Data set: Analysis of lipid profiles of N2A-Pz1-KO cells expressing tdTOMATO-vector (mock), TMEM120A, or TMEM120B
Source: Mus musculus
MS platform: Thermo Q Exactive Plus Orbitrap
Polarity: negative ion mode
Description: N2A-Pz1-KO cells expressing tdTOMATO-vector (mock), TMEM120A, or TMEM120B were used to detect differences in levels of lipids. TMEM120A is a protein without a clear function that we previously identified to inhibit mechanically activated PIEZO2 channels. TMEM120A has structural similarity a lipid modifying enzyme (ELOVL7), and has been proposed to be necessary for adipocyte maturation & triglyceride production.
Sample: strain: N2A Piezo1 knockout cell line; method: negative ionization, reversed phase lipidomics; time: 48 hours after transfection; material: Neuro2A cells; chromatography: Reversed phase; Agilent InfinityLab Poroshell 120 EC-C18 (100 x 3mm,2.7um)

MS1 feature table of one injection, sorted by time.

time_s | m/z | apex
823 | 661.5562 | 4.9e5
823 | 1638.2306 | 3.0e5
823 | 661.5175 | 2.8e5
823 | 1629.1807 | 2.7e5
823 | 389.2886 | 2.0e5
823 | 1356.1016 | 1.5e5
823 | 817.6365 | 1.5e5
823 | 805.6083 | 1.2e5
824 | 805.2989 | 6.5e5
824 | 818.5607 | 6.2e5
824 | 702.5084 | 5.0e5
824 | 877.6193 | 4.4e5
824 | 677.5527 | 4.1e5
824 | 776.5261 | 3.7e5
824 | 960.3531 | 2.9e5
824 | 213.1860 | 2.5e5
824 | 818.6556 | 2.1e5
824 | 881.6615 | 1.9e5
824 | 817.8451 | 1.7e5
825 | 961.1634 | 3.0e5
825 | 698.5143 | 2.6e5
825 | 803.6306 | 2.0e5
825 | 1124.6399 | 1.9e5
825 | 819.3453 | 5.7e5
825 | 1015.5341 | 5.2e5
825 | 798.3039 | 2.9e5
825 | 1589.1886 | 2.6e5
825 | 634.4090 | 2.6e5
825 | 736.5292 | 2.4e5
825 | 1263.0469 | 2.3e5
825 | 1484.1079 | 2.2e5
825 | 1156.7638 | 2.1e5
826 | 1254.0371 | 6.4e5
826 | 204.5802 | 6.1e5
826 | 698.2699 | 5.3e5
826 | 411.3842 | 4.8e5
826 | 250.1448 | 4.2e5
826 | 1156.2620 | 4.1e5
826 | 241.2173 | 4.1e5
826 | 678.5560 | 3.2e5
826 | 699.4797 | 3.2e5
826 | 204.8310 | 2.6e5
826 | 818.0526 | 1.9e5
826 | 771.5554 | 1.8e5
827 | 391.3579 | 6.5e5
827 | 905.6705 | 6.2e5
827 | 817.5603 | 5.2e5
827 | 961.0226 | 4.2e5
827 | 253.2173 | 3.8e5
827 | 974.6737 | 2.8e5
827 | 759.5025 | 2.5e5
827 | 1144.2588 | 2.5e5
827 | 310.2750 | 2.4e5
827 | 974.5321 | 2.4e5
828 | 798.5286 | 5.5e5
828 | 819.0527 | 5.2e5
828 | 712.5301 | 4.9e5
828 | 770.5727 | 4.5e5
828 | 326.1875 | 4.4e5
828 | 687.5347 | 4.3e5
828 | 1511.1243 | 2.9e5
828 | 536.4948 | 2.4e5
828 | 880.6318 | 2.3e5
828 | 1281.0554 | 2.2e5
828 | 883.3372 | 1.9e5
828 | 779.5658 | 1.5e5
829 | 379.3580 | 5.0e5
829 | 758.2910 | 4.6e5
829 | 729.5451 | 3.8e5
829 | 453.3948 | 3.5e5
829 | 257.2395 | 2.4e5
829 | 1655.2047 | 2.1e5
829 | 990.2674 | 5.4e5
829 | 919.6299 | 5.1e5
829 | 847.5863 | 4.9e5
829 | 844.5679 | 4.3e5
829 | 764.5456 | 3.4e5
829 | 1628.1779 | 2.6e5
829 | 581.3715 | 2.4e5
829 | 866.6509 | 2.3e5
829 | 599.5450 | 2.3e5
829 | 966.2238 | 2.1e5
829 | 211.1550 | 1.7e5
830 | 381.3736 | 4.8e5
830 | 1280.0521 | 2.8e5
830 | 702.5184 | 1.7e5
831 | 688.5298 | 6.1e5
831 | 823.2895 | 6.0e5
831 | 856.6101 | 5.7e5
831 | 1538.1728 | 3.9e5
831 | 872.5456 | 3.8e5
831 | 663.5718 | 3.1e5
831 | 1654.2033 | 3.0e5
831 | 817.6167 | 2.9e5
831 | 765.5864 | 2.8e5
831 | 962.0281 | 2.6e5
831 | 620.4296 | 2.0e5
831 | 239.1288 | 1.3e5
832 | 1526.1152 | 6.1e5
832 | 820.5647 | 4.9e5
832 | 266.1512 | 4.4e5
832 | 840.6163 | 3.5e5
832 | 1551.1193 | 3.1e5
832 | 861.6058 | 2.6e5
832 | 1510.1213 | 2.6e5
832 | 597.4732 | 2.5e5
832 | 771.5756 | 2.2e5
832 | 839.5675 | 1.7e5
832 | 293.1759 | 1.4e5
832 | 582.3783 | 1.1e5
833 | 1577.1319 | 4.1e5
833 | 849.5483 | 3.3e5
833 | 1305.0540 | 2.0e5
833 | 217.0029 | 1.9e5
834 | 1486.1234 | 3.3e5
834 | 848.5881 | 2.1e5
834 | 509.4571 | 1.4e5
834 | 223.0201 | 1.4e5
834 | 1190.7718 | 1.3e5
834 | 831.6142 | 6.1e5
834 | 610.5418 | 4.9e5
834 | 860.6034 | 4.8e5
834 | 1462.1244 | 4.1e5
834 | 424.4239 | 3.6e5
834 | 781.5744 | 3.4e5
834 | 1536.1374 | 3.3e5
834 | 663.6292 | 3.3e5
834 | 340.2031 | 3.2e5
834 | 1163.7526 | 2.6e5
834 | 267.1436 | 2.5e5
834 | 732.5560 | 2.3e5
834 | 1614.1978 | 2.0e5
834 | 754.5562 | 1.9e5
834 | 762.5480 | 1.4e5
835 | 312.1718 | 4.9e5
835 | 488.3823 | 4.6e5
835 | 598.5419 | 4.2e5
835 | 738.5447 | 3.7e5
835 | 1192.7860 | 1.9e5
835 | 380.3614 | 1.6e5
836 | 1488.1375 | 6.3e5
836 | 824.5429 | 6.0e5
836 | 1369.8559 | 1.3e5
836 | 765.5477 | 1.3e5
837 | 571.4974 | 4.0e5
837 | 1537.1397 | 3.5e5
837 | 874.5609 | 3.4e5
837 | 1189.7672 | 2.5e5
838 | 807.5902 | 5.0e5
838 | 982.3279 | 5.0e5
838 | 1524.1943 | 3.7e5
838 | 1142.5544 | 3.2e5
838 | 918.2658 | 3.0e5
838 | 1114.5242 | 2.4e5
838 | 1191.7798 | 2.3e5
838 | 298.1562 | 2.1e5
838 | 945.6481 | 1.9e5
838 | 832.3248 | 1.9e5
838 | 1165.7672 | 1.7e5
838 | 952.6289 | 1.7e5
838 | 778.5682 | 1.4e5
838 | 574.4973 | 1.3e5
838 | 530.4504 | 1.3e5
838 | 1395.8698 | 1.3e5
839 | 659.5465 | 4.8e5
839 | 714.5451 | 3.6e5
839 | 1616.2157 | 3.2e5
839 | 781.5595 | 2.5e5
839 | 731.5788 | 1.9e5
839 | 623.4895 | 1.8e5
839 | 211.0975 | 1.2e5
839 | 833.6386 | 5.1e5
839 | 1538.1471 | 3.9e5
839 | 902.6133 | 3.4e5
839 | 1515.1545 | 2.8e5
839 | 782.5687 | 2.6e5
839 | 882.6252 | 2.6e5
839 | 1448.1442 | 2.5e5
839 | 678.5366 | 2.1e5
839 | 689.5504 | 1.9e5
839 | 898.2980 | 1.4e5
839 | 499.3639 | 1.3e5
839 | 572.5009 | 1.3e5
840 | 816.6144 | 6.2e5
840 | 780.5722 | 6.1e5
840 | 559.4974 | 5.0e5
840 | 1566.1989 | 4.8e5
840 | 586.5162 | 4.4e5
840 | 757.5610 | 4.0e5
840 | 878.6306 | 3.9e5
840 | 1576.2231 | 3.8e5
840 | 598.5161 | 3.2e5
840 | 892.6464 | 2.6e5
840 | 796.5656 | 1.6e5
840 | 569.5259 | 1.6e5
840 | 1126.6559 | 1.5e5
840 | 229.5788 | 1.3e5
840 | 313.1643 | 1.2e5
840 | 919.1894 | 1.1e5
841 | 449.3611 | 5.0e5
